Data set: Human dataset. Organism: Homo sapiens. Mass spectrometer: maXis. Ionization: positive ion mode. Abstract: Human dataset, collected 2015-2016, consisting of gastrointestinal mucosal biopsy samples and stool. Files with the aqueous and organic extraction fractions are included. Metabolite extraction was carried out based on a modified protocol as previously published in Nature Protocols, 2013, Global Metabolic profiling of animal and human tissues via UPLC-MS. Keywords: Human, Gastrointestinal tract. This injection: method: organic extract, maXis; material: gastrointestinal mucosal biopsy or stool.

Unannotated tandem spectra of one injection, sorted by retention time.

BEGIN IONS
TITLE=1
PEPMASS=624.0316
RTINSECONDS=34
393.9693 3
455.9843 2
475.9917 2
477.9886 4
540.0049 11
558.0142 4
622.0283 100
624.0336 2
END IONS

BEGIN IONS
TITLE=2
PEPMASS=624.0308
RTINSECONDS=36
393.9694 3
413.9757 2
415.9706 2
455.9846 2
475.9928 3
477.9870 5
540.0048 12
558.0142 5
622.0284 100
624.0313 3
END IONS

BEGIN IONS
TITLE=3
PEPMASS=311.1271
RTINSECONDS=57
114.0897 23
150.0637 12
152.0380 44
170.0480 57
186.0230 13
188.0596 23
198.0444 100
198.0914 13
199.0476 17
200.0698 11
206.0675 12
216.0533 71
217.0587 10
225.0557 10
234.0607 14
281.0936 10
297.1021 15
299.1017 22
END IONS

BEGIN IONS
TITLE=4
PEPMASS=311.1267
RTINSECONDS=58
114.0925 17
139.0029 13
150.0602 11
152.0376 52
159.0663 17
168.0131 11
170.0475 41
184.0259 12
186.0217 25
188.0586 11
198.0432 99
198.0945 12
216.0536 100
216.0816 15
234.0644 17
281.0916 10
299.1031 27
300.1125 21
END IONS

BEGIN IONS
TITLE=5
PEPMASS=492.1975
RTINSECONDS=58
152.0379 9
170.0471 9
172.0438 100
173.0463 9
190.0538 81
208.0639 33
265.1212 25
266.0309 27
283.1311 63
284.0412 44
284.1375 11
285.1285 76
301.1432 16
302.0514 33
303.1376 51
304.1390 9
379.1147 38
397.1227 21
END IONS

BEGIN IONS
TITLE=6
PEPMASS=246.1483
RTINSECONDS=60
96.0786 8
114.0906 16
116.9833 5
133.0673 21
136.0719 100
142.0703 40
151.0739 95
152.0387 53
153.9139 6
160.0784 21
161.8913 5
170.0482 58
171.0513 5
188.0582 23
189.0601 7
191.9661 5
199.1120 13
206.0700 16
END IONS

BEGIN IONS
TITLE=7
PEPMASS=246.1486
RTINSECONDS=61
52.0082 7
95.0457 6
97.9925 6
114.0914 16
115.0936 8
115.9644 10
133.0648 22
135.0600 10
136.0727 100
142.0707 48
151.0743 91
152.0373 60
160.0784 35
161.0841 9
170.0491 79
188.0594 67
199.1121 12
206.0689 13
END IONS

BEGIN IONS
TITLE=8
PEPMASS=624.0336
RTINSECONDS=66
393.9705 4
413.9773 2
415.9707 3
455.9857 3
475.9920 3
477.9878 6
540.0046 14
541.0088 3
558.0140 5
622.0289 100
624.0329 2
END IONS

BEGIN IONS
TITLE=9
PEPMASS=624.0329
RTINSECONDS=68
393.9695 3
413.9769 2
415.9693 3
455.9871 3
475.9906 3
477.9884 6
540.0048 12
558.0152 5
622.0286 100
624.0329 3
END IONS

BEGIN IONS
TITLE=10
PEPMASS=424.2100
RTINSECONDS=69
152.0376 5
170.0491 8
198.0431 100
199.0452 8
216.0536 76
217.0569 6
234.0641 22
235.0664 3
311.1262 23
312.1309 3
313.1334 2
329.1366 8
END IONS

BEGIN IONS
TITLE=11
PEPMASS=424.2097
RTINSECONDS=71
152.0370 10
170.0477 11
188.0597 2
198.0432 100
199.0465 8
200.0485 4
206.0676 2
207.0320 3
216.0545 79
217.0586 9
234.0645 26
301.1465 3
311.1255 23
312.1298 6
329.1349 9
END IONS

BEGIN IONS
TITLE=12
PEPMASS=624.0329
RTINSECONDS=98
393.9699 4
413.9760 3
415.9725 2
455.9861 3
475.9930 3
477.9874 6
540.0043 11
558.0145 4
622.0282 100
624.0301 2
END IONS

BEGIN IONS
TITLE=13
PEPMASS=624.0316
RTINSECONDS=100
393.9691 4
413.9741 2
415.9712 3
455.9857 3
475.9915 3
477.9883 6
540.0046 14
558.0161 4
622.0287 100
624.0313 2
END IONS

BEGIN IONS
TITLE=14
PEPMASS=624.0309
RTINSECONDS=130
331.9538 2
393.9699 3
413.9760 2
415.9718 2
455.9851 2
475.9926 3
477.9881 5
540.0044 12
558.0149 4
622.0289 100
624.0316 2
END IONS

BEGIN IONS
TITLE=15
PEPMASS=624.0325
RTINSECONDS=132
331.9528 2
393.9698 4
413.9757 3
415.9698 2
455.9872 3
475.9913 3
477.9886 6
540.0048 13
558.0151 5
622.0286 100
624.0325 2
END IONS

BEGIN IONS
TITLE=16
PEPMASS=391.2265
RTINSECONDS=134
129.1022 100
130.0848 42
136.0605 20
141.1015 32
157.0966 28
167.0851 20
169.0963 27
185.1621 28
186.1238 23
194.1325 27
213.1586 35
216.0965 37
226.1155 33
227.1064 23
244.1266 42
267.1378 23
284.1223 45
297.1530 20
END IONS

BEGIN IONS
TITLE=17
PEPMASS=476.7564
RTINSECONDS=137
110.0705 95
129.1006 42
130.0866 39
147.1095 45
164.1163 33
166.0595 53
176.1134 27
199.1060 57
220.1047 63
223.1565 32
227.1008 54
237.1313 100
251.1493 45
258.1425 34
259.1505 28
276.1497 41
290.1587 61
427.2144 43
END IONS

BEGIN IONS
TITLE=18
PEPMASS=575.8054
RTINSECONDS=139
102.0593 22
128.0705 100
129.0709 28
129.1024 74
141.1006 28
156.0664 63
169.0954 40
186.1173 40
200.1380 31
226.1536 30
240.1358 21
244.1655 77
285.1058 33
324.1173 21
349.7174 21
360.1352 23
412.2488 32
433.7565 35
END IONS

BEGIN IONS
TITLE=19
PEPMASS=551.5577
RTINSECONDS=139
102.0526 34
129.1026 40
130.0504 25
136.0737 20
141.1013 32
142.0975 17
169.0979 100
171.0737 20
181.1293 17
185.0948 17
195.0790 21
203.1021 18
240.1342 75
257.1956 22
311.1628 17
342.1286 19
413.1657 18
470.2195 17
END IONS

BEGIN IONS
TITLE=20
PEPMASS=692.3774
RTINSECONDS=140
129.1010 30
130.0497 18
141.1013 45
169.0959 97
170.1003 14
195.0749 17
213.0863 29
240.1336 87
241.0799 42
311.1693 18
342.1272 100
343.1303 15
360.1416 26
408.2224 16
413.1655 36
471.3264 14
479.2590 15
499.2998 16
END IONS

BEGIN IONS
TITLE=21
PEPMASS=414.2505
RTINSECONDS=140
113.0672 17
129.1013 100
131.1187 29
141.1000 27
143.1174 36
155.0820 17
158.0915 18
166.0870 17
168.0779 25
171.1134 21
186.0888 18
187.1054 53
230.1526 31
254.1502 17
264.0991 18
272.1620 17
281.1559 20
300.1764 18
END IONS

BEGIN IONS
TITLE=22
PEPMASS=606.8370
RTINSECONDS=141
129.1009 100
130.1051 14
187.1066 80
188.1141 11
189.1098 11
230.1501 11
255.1099 11
272.1354 16
315.1981 12
341.1520 11
342.6792 13
369.1495 18
386.1903 16
406.9843 12
482.2328 11
498.2841 10
499.2604 11
606.8337 26
END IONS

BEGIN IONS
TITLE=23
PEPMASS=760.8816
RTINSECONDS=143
141.1023 18
169.0962 35
213.0847 26
240.1326 44
241.0800 39
259.0915 26
298.1384 15
311.1714 23
342.1283 100
343.1309 18
360.1378 27
408.2241 16
413.1656 58
431.1732 17
444.2436 40
479.2578 17
541.2958 22
612.3312 26
END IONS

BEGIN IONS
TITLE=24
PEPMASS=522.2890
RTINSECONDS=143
127.0825 26
129.1020 26
136.0760 25
141.1013 29
167.0801 29
173.1010 22
185.1637 100
201.1227 26
213.1578 40
216.0988 35
226.1152 31
240.1315 21
241.1326 25
315.1600 44
373.1964 34
388.1751 23
437.1789 22
460.1862 31
END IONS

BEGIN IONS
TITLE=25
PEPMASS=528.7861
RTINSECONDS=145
129.1014 71
143.0429 20
143.1156 21
170.0575 35
185.0547 57
186.0877 31
187.1065 83
188.1082 24
202.0804 50
212.0653 25
213.0483 68
230.0762 100
230.1500 89
231.0806 25
242.1486 23
272.1646 26
299.1684 22
416.2474 23
END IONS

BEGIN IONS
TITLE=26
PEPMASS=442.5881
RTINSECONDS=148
129.0995 100
141.1017 35
143.0458 26
143.1160 45
157.1321 33
158.0897 25
175.1182 45
185.0558 65
185.1268 30
186.0844 32
195.0413 33
230.0764 38
230.1491 39
263.1025 28
271.1748 37
280.1273 30
282.1800 27
298.1348 36
END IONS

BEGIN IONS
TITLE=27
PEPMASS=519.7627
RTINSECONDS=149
101.0669 23
110.0711 22
120.0783 37
129.1012 100
130.1059 34
131.0825 23
133.0590 36
136.0768 23
141.0645 41
141.0968 22
159.0770 24
198.0878 92
207.1103 28
216.0996 23
232.0912 23
244.1743 32
271.1157 34
276.1662 23
END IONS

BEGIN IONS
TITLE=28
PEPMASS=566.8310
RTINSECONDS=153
101.0710 22
120.0679 21
129.1013 37
136.0733 41
141.1040 20
169.0969 30
169.1364 21
173.1274 100
201.1221 77
212.1024 34
213.1570 22
216.1343 48
223.1532 27
230.1126 37
231.1012 39
266.1414 22
298.1748 25
358.1693 22
END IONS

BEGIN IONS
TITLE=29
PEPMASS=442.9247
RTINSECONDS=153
129.1011 88
140.0694 24
141.1028 23
143.1172 23
157.0996 22
171.1123 22
184.1116 28
185.0911 29
189.0866 34
197.1273 22
217.0819 41
228.1316 24
238.1549 27
248.1589 22
272.1323 42
298.1379 23
344.1918 100
386.1783 51
END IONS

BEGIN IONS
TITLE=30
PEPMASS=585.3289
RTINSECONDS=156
129.1016 65
141.1005 20
169.0960 24
171.1110 9
185.0544 25
186.0875 16
195.0396 10
202.0807 25
212.0654 18
212.1400 12
213.0505 21
230.0763 100
230.1494 51
298.1376 18
299.1705 13
300.1906 39
343.1605 13
428.2844 13
END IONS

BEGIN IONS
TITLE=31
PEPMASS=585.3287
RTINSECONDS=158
129.1008 100
136.0756 39
159.0796 26
169.1305 33
181.0836 28
209.0703 22
212.0672 22
226.1587 29
230.0759 58
230.1492 40
254.1468 24
258.1261 23
283.1104 24
295.1457 27
315.1602 23
325.1776 25
347.1090 26
558.0084 44
END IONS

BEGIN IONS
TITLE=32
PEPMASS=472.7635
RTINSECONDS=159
120.0794 22
143.1160 20
169.1306 73
171.1111 19
175.1169 36
197.1274 23
215.1104 31
230.1246 16
231.1095 22
232.1373 26
242.1457 38
248.1359 16
314.1768 16
331.2040 20
344.1927 14
411.2303 19
428.2551 100
429.2566 25
END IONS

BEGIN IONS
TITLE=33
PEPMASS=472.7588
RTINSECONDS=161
101.0674 49
120.0773 50
129.0624 21
143.1140 30
158.0880 25
169.1302 72
172.1045 28
175.1134 42
186.0875 25
197.1266 24
215.1071 23
230.1214 30
231.1053 38
232.1353 22
242.1432 33
299.1684 29
411.2251 42
428.2527 100
END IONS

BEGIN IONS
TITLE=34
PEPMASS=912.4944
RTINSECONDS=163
140.0142 32
155.0799 34
156.0092 25
252.1337 94
285.0179 43
294.1763 44
323.2060 60
330.1613 25
358.9905 27
487.9527 31
567.2664 27
624.9423 81
625.9413 30
626.9449 48
627.9397 26
680.3512 67
793.4373 98
912.4911 100
END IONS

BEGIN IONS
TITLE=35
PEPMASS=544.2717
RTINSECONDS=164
120.0786 38
129.0995 70
156.0093 87
158.0938 41
175.0818 38
181.0945 43
199.1076 34
199.1775 35
203.1149 98
227.1742 36
248.1577 61
267.1128 100
282.1413 41
285.0172 94
316.1960 34
344.1924 33
349.2062 32
446.2514 49
END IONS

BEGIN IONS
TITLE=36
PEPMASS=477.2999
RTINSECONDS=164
127.0845 12
129.1017 12
147.1102 14
155.0795 66
187.0695 13
199.1781 95
200.1802 18
218.1468 18
227.1736 53
256.1260 17
284.1206 100
285.1226 16
300.1518 18
331.2290 22
369.2072 19
397.2019 32
440.2412 10
468.2401 16
END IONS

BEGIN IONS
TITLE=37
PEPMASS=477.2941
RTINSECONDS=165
130.0826 8
147.1077 10
155.0778 50
156.0084 8
187.0658 9
199.1752 100
200.1772 8
215.1341 10
218.1443 23
227.1708 35
256.1219 19
284.1172 73
285.1182 11
300.1492 10
331.2257 12
369.2023 13
397.1985 23
440.2464 10
END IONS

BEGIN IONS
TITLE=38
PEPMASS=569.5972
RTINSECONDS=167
110.0702 39
120.0782 27
129.0998 19
136.0735 34
156.0063 19
192.0972 22
207.1225 26
217.1320 23
235.1147 49
237.1197 100
265.1137 25
279.1173 32
282.1173 17
285.1322 18
341.1490 18
343.1709 17
398.1837 16
446.6961 19
END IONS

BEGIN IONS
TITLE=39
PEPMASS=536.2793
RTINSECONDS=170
104.0512 25
120.0794 58
129.1017 25
130.0636 21
171.1116 18
181.0935 24
199.1066 18
206.0991 46
233.1642 22
248.1609 35
251.1213 100
252.1228 29
279.1140 22
293.1335 24
349.2068 27
359.1878 16
428.2479 21
446.2586 57
END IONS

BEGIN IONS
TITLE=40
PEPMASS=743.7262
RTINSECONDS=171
129.1023 38
131.0810 35
183.1172 26
186.1229 26
201.1242 49
214.1249 26
217.0788 29
242.1091 25
244.1041 33
258.1408 34
359.1890 34
402.2235 35
412.2198 39
416.2601 49
430.2318 38
602.3214 43
659.3436 100
661.3480 26
END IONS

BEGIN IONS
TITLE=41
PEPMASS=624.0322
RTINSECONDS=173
331.9525 2
393.9692 3
413.9749 3
415.9711 3
455.9869 3
475.9915 3
477.9886 6
540.0051 13
558.0149 5
622.0292 100
624.0316 3
END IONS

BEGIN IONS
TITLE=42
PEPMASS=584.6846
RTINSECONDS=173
123.0408 15
129.0657 22
129.1004 49
130.0880 40
147.1126 51
155.0811 27
173.0898 16
197.1284 65
215.1385 100
218.1480 32
256.1291 30
284.1228 79
307.6753 15
331.2307 17
353.1776 33
369.2117 30
397.2071 33
468.2312 15
END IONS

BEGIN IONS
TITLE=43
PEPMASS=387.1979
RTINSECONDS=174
121.0617 6
123.0404 7
123.0840 6
138.0648 16
145.0635 6
165.0521 9
172.0252 6
179.1043 13
181.0838 6
183.0618 55
195.0984 19
221.1174 6
223.0977 10
253.1345 8
255.1190 100
300.1147 6
311.1440 12
387.1937 40
END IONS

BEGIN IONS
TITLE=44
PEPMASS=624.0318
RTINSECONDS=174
393.9697 3
415.9717 2
455.9856 2
475.9915 3
477.9879 5
540.0042 11
558.0145 4
622.0282 100
END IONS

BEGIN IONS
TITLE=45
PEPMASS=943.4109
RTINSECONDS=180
199.0988 29
251.1102 35
279.1003 45
282.1304 17
300.1364 23
318.1489 100
318.1897 18
319.1495 19
348.1182 21
349.1210 17
461.1949 35
465.2097 24
479.2155 19
495.1752 21
598.2717 17
608.2606 23
626.2629 18
943.4099 21
END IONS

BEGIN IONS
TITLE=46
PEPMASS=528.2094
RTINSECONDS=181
145.0525 100
146.0558 26
181.0529 36
199.0605 36
223.0783 15
237.1194 55
238.1191 19
252.1312 11
253.1121 22
254.1127 15
274.0907 26
303.1000 13
325.1443 18
371.6609 13
383.1679 16
399.1736 15
400.1767 13
441.1777 19
END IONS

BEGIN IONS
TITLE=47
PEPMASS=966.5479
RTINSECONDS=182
183.1021 27
201.1107 36
244.1568 63
296.1829 100
314.1919 37
357.2357 36
358.2391 28
385.2289 36
386.2314 27
412.2384 32
453.2263 31
513.2708 28
526.2724 24
623.3249 43
627.3221 30
708.3926 26
726.3752 40
966.5585 25
END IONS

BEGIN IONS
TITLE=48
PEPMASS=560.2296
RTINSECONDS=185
133.0709 27
142.0305 24
151.0741 30
162.0223 68
177.0329 100
179.0479 72
192.0842 29
225.1289 29
236.0690 24
238.0895 37
254.0848 52
266.1555 27
308.0906 38
310.1518 49
311.1089 29
339.1056 30
369.1660 25
411.1225 28
END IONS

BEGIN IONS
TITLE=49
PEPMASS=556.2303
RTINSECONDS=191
145.0601 100
146.0654 9
177.0318 17
193.0311 12
216.1129 16
217.1230 10
220.1426 12
231.0396 14
239.0884 9
246.1483 12
249.0944 88
250.0976 17
251.1048 13
274.1050 16
275.1095 9
292.1346 13
377.1482 13
378.1537 10
END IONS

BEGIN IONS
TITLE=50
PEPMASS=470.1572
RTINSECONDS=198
177.0296 13
222.0206 43
223.0222 9
238.0715 18
239.0751 10
248.0358 10
268.0264 100
269.0299 30
270.0334 14
278.0826 20
281.1097 9
294.0413 22
294.1321 35
322.1122 12
323.1096 9
324.0874 24
349.1284 15
350.1056 19
END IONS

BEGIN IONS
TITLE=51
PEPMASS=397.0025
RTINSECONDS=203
112.9890 18
113.9864 18
115.9574 21
149.0601 18
161.0956 21
194.0622 17
195.0992 34
204.0301 100
205.0428 29
206.0297 20
209.0772 17
220.0257 58
221.0302 19
263.1651 20
265.1041 28
267.1573 19
281.1691 24
353.9529 22
END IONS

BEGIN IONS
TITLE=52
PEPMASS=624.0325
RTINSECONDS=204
331.9519 2
393.9685 3
413.9755 2
415.9710 2
455.9867 3
475.9919 3
477.9876 5
540.0046 14
558.0147 4
622.0287 100
624.0314 3
END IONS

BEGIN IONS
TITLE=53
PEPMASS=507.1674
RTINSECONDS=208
133.0631 90
134.0708 21
189.0216 85
207.0323 100
208.0331 27
225.0415 64
226.0443 16
243.0514 62
243.0952 16
266.1779 24
282.0687 44
293.1434 15
300.0771 14
339.0874 14
345.1110 15
357.0999 24
375.1108 16
376.1126 14
END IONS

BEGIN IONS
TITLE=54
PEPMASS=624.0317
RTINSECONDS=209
393.9701 4
413.9740 2
415.9715 3
455.9864 2
475.9917 4
477.9883 5
540.0051 12
558.0154 4
622.0283 100
624.0317 3
END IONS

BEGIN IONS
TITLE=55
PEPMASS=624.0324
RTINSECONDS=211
393.9694 4
413.9746 2
415.9719 2
455.9867 2
475.9915 3
477.9874 6
540.0049 13
558.0149 4
622.0281 100
624.0324 3
END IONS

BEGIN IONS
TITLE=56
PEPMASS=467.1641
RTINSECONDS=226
97.0660 51
133.0613 100
139.0721 56
157.0519 51
168.0544 66
200.9453 50
208.1145 51
221.1033 49
237.1440 49
252.9996 63
267.1166 63
268.0223 50
272.0631 52
281.1849 70
307.1460 60
319.1146 82
389.2179 50
459.7700 55
END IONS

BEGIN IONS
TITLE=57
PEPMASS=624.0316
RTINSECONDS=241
331.9525 2
393.9684 4
455.9862 3
475.9906 4
477.9880 5
540.0054 13
558.0147 4
622.0288 100
624.0308 3
END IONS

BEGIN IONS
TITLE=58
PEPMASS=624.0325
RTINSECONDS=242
331.9532 2
393.9700 4
413.9750 3
415.9725 3
455.9862 3
475.9926 3
477.9865 6
540.0049 13
558.0142 4
622.0286 100
624.0325 3
END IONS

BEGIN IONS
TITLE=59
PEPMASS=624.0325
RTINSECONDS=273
393.9697 3
415.9729 2
455.9862 2
475.9937 3
477.9872 6
540.0049 11
558.0156 4
622.0284 100
624.0310 3
END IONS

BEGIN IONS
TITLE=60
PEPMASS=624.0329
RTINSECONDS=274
331.9530 2
393.9701 3
413.9748 2
415.9703 2
455.9875 3
475.9923 4
477.9883 5
540.0047 12
558.0154 5
622.0289 100
624.0332 2
END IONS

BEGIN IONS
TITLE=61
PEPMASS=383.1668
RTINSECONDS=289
93.0716 10
99.0798 12
114.0947 12
120.0802 10
123.0741 11
136.0691 10
164.0814 11
175.0141 100
179.0717 17
184.0706 13
227.0491 19
227.0931 10
229.1136 17
231.0776 14
275.0638 34
294.2791 12
325.0858 18
331.1279 66
END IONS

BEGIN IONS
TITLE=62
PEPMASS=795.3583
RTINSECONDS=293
107.0824 18
119.0934 21
184.0703 32
188.0836 22
389.1708 19
409.1786 34
410.2514 24
437.1937 100
438.1944 20
453.1901 28
490.1948 19
539.2926 21
570.4170 19
605.5458 20
613.0971 25
711.9325 19
729.9380 21
731.9265 28
END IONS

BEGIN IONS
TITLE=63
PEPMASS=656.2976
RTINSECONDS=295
142.0316 48
145.0593 41
186.0229 100
214.0152 40
243.0432 99
274.1094 23
284.0343 26
296.1152 28
312.1956 50
351.2251 27
397.2112 25
408.2289 29
424.2362 32
434.2656 27
437.1876 86
438.1996 66
478.2606 33
527.2509 24
END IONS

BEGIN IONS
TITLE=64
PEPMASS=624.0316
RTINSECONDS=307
393.9703 3
413.9752 2
415.9716 2
455.9858 4
475.9917 3
477.9877 4
540.0046 12
558.0150 4
622.0287 100
624.0330 3
END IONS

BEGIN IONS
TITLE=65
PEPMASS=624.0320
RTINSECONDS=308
331.9523 3
393.9688 3
413.9763 2
455.9865 3
475.9938 3
477.9869 6
540.0038 13
558.0147 5
622.0292 100
624.0333 3
END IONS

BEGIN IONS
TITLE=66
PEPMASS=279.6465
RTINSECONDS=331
102.9272 15
104.1052 20
118.9199 28
124.9993 44
131.0011 21
136.9288 47
154.9429 21
162.9469 30
164.8972 16
166.0620 28
170.9138 39
173.9197 17
184.0717 100
198.9678 19
213.9559 19
240.1005 20
252.2674 31
264.2692 29
END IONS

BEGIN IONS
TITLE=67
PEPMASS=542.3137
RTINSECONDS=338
104.1047 28
105.1079 3
124.9978 5
133.0608 3
146.9797 23
184.0704 61
337.2003 5
337.2676 18
338.2716 5
359.2484 4
439.2125 6
473.1904 6
483.2412 100
484.2443 26
485.2443 6
502.3247 4
502.3369 5
542.3151 17
END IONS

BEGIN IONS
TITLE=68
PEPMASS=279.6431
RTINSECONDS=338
95.0823 13
98.9809 12
104.1054 27
112.9905 45
118.9174 27
124.9978 25
136.9289 17
139.0282 17
149.0226 10
162.9429 44
166.0586 41
180.9539 34
184.0698 100
192.9543 37
210.9652 12
216.9774 11
222.0201 11
240.0979 12
END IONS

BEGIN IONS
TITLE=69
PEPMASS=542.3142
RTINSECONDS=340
104.1047 40
124.9967 4
146.9791 31
147.9828 3
176.9877 4
184.0698 22
240.0941 3
337.2680 13
338.2723 8
439.2133 3
473.1866 2
483.2416 100
484.2442 27
485.2433 6
502.3176 5
503.1873 3
542.3123 20
END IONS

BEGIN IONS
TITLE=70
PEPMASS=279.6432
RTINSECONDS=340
98.9823 13
104.1040 36
112.9893 24
118.9189 25
124.9984 21
130.9947 14
135.9226 26
136.9287 53
139.0296 14
153.0182 12
154.9390 25
162.9442 45
166.0594 19
180.9556 20
184.0704 100
192.9549 26
198.9671 23
240.0979 12
END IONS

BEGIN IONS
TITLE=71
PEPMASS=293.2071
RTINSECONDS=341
114.0873 11
117.9668 13
121.0605 25
122.0647 12
123.0807 11
136.9276 16
137.0919 12
149.0656 11
149.0972 12
164.9258 11
174.9476 11
184.0720 18
184.1128 11
205.2001 12
233.1632 11
233.2695 13
253.1039 11
293.2061 100
END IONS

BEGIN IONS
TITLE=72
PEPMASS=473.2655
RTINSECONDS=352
136.9303 16
154.9449 9
192.9545 19
195.0029 19
252.9161 13
290.9345 21
308.9441 19
313.2727 55
314.2751 8
346.9605 9
364.9715 11
393.1667 9
415.2197 18
431.1848 18
433.2312 100
434.2335 8
449.1960 40
467.2074 15
END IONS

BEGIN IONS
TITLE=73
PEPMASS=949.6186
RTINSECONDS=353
104.1056 11
184.0724 22
478.3260 5
496.3367 100
497.3395 21
498.3416 4
END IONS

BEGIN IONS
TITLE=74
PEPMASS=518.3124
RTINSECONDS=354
104.1046 37
146.9789 22
162.9443 2
184.0696 3
313.2677 23
314.2708 6
415.2136 3
459.2404 100
460.2426 23
461.2444 4
478.3185 5
518.3126 14
END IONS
